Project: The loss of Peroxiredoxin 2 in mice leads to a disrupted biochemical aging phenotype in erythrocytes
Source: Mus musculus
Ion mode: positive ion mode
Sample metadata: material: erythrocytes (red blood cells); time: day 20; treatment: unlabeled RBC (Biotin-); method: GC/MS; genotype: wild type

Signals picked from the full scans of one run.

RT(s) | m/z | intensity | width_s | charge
422 | 98.3 | 8.7e4 | 1 | -
422 | 172.2 | 1.2e5 | 1 | -
422 | 217.3 | 1.1e5 | 2 | -
422 | 100.1 | 7.8e4 | 1 | -
422 | 76.0 | 7.6e4 | 2 | -
422 | 115.0 | 7.5e4 | 1 | -
422 | 117.1 | 1.4e5 | 1 | -
422 | 58.1 | 1.3e5 | 1 | -
422 | 71.3 | 9.8e4 | 2 | -
422 | 98.0 | 7.3e4 | 2 | -
423 | 126.0 | 1.4e5 | 2 | -
423 | 66.1 | 8.1e4 | 3 | -
423 | 116.2 | 7.3e4 | 2 | -
423 | 209.1 | 6.1e4 | 3 | -
423 | 191.0 | 7.6e4 | 2 | -
424 | 192.2 | 6.9e4 | 6 | -
425 | 99.1 | 1.0e5 | 2 | -
425 | 263.2 | 9.3e4 | 1 | -
425 | 155.2 | 7.5e4 | 2 | -
425 | 191.1 | 6.5e4 | 2 | -
426 | 296.1 | 8.6e4 | 2 | -
426 | 55.2 | 8.2e4 | 2 | -
426 | 68.1 | 7.5e4 | 2 | -
426 | 56.2 | 1.8e5 | 2 | -
426 | 111.2 | 1.5e5 | 1 | -
426 | 149.2 | 7.6e4 | 3 | -
426 | 54.1 | 7.4e4 | 1 | -
426 | 82.1 | 7.7e4 | 2 | -
426 | 69.1 | 1.2e5 | 4 | -
426 | 102.1 | 7.0e4 | 1 | -
426 | 202.1 | 6.6e4 | 1 | -
427 | 291.2 | 2.2e5 | 1 | -
427 | 292.2 | 1.8e5 | 1 | -
427 | 101.1 | 1.5e5 | 1 | -
427 | 100.1 | 1.4e5 | 1 | -
427 | 116.3 | 1.2e5 | 2 | -
427 | 203.3 | 1.2e5 | 1 | -
427 | 57.1 | 1.1e5 | 2 | -
427 | 128.1 | 9.4e4 | 1 | -
427 | 130.3 | 8.6e4 | 1 | -
427 | 59.1 | 7.7e4 | 2 | -
427 | 217.3 | 7.6e4 | 1 | -
427 | 133.0 | 7.6e4 | 4 | -
427 | 66.1 | 7.6e4 | 4 | -
427 | 293.2 | 6.9e4 | 2 | -
427 | 129.1 | 8.0e4 | 2 | -
427 | 132.2 | 7.5e4 | 1 | -
427 | 85.2 | 7.0e4 | 1 | -
427 | 208.1 | 1.7e5 | 3 | -
427 | 191.2 | 1.1e5 | 1 | -
427 | 58.1 | 7.7e4 | 2 | -
428 | 75.7 | 6.2e4 | 4 | -
428 | 76.2 | 1.2e5 | 1 | -
429 | 191.2 | 7.8e4 | 5 | -
430 | 191.6 | 6.6e4 | 3 | -
430 | 221.2 | 6.5e4 | 2 | -
432 | 86.2 | 8.4e4 | 1 | -
432 | 281.1 | 1.1e5 | 1 | -
432 | 192.1 | 8.5e4 | 3 | -
433 | 96.0 | 7.8e4 | 3 | -
434 | 281.2 | 9.5e4 | 6 | -
435 | 69.0 | 9.9e4 | 5 | -
435 | 206.0 | 8.8e4 | 2 | -
435 | 282.2 | 7.0e4 | 1 | -
435 | 299.2 | 6.1e4 | 2 | -
435 | 149.1 | 6.2e4 | 3 | -
436 | 112.3 | 9.5e4 | 2 | -
436 | 148.1 | 8.3e4 | 3 | -
436 | 112.1 | 7.0e4 | 2 | -
437 | 58.1 | 1.3e5 | 2 | -
437 | 190.8 | 8.1e4 | 1 | -
438 | 146.7 | 2.3e5 | 3 | -
438 | 373.2 | 1.1e5 | 1 | 1
438 | 208.1 | 1.4e5 | 7 | -
438 | 209.1 | 8.6e4 | 4 | -
438 | 66.1 | 6.5e4 | 1 | -
438 | 145.4 | 6.0e4 | 1 | -
439 | 114.4 | 8.5e4 | 2 | -
440 | 120.1 | 8.2e4 | 1 | -
440 | 114.1 | 7.7e4 | 1 | -
440 | 72.1 | 7.7e4 | 2 | -
440 | 76.0 | 7.6e4 | 2 | -
441 | 192.1 | 6.5e4 | 3 | -
441 | 86.2 | 1.2e5 | 1 | -
443 | 74.1 | 1.1e5 | 3 | -
443 | 193.1 | 6.2e4 | 3 | 1
445 | 191.1 | 1.2e5 | 1 | -
445 | 76.8 | 1.0e5 | 2 | -
445 | 96.1 | 8.2e4 | 2 | -
445 | 97.2 | 7.3e4 | 1 | -
445 | 95.8 | 9.1e4 | 2 | -
445 | 56.1 | 7.3e4 | 2 | -
445 | 68.1 | 7.3e4 | 1 | -
445 | 70.1 | 6.5e4 | 1 | -
445 | 149.1 | 7.1e4 | 2 | -
445 | 281.1 | 7.7e4 | 5 | 1
445 | 146.1 | 7.0e4 | 4 | -
447 | 146.6 | 1.7e5 | 2 | -
447 | 74.1 | 7.1e4 | 2 | -
447 | 133.1 | 6.1e4 | 3 | -
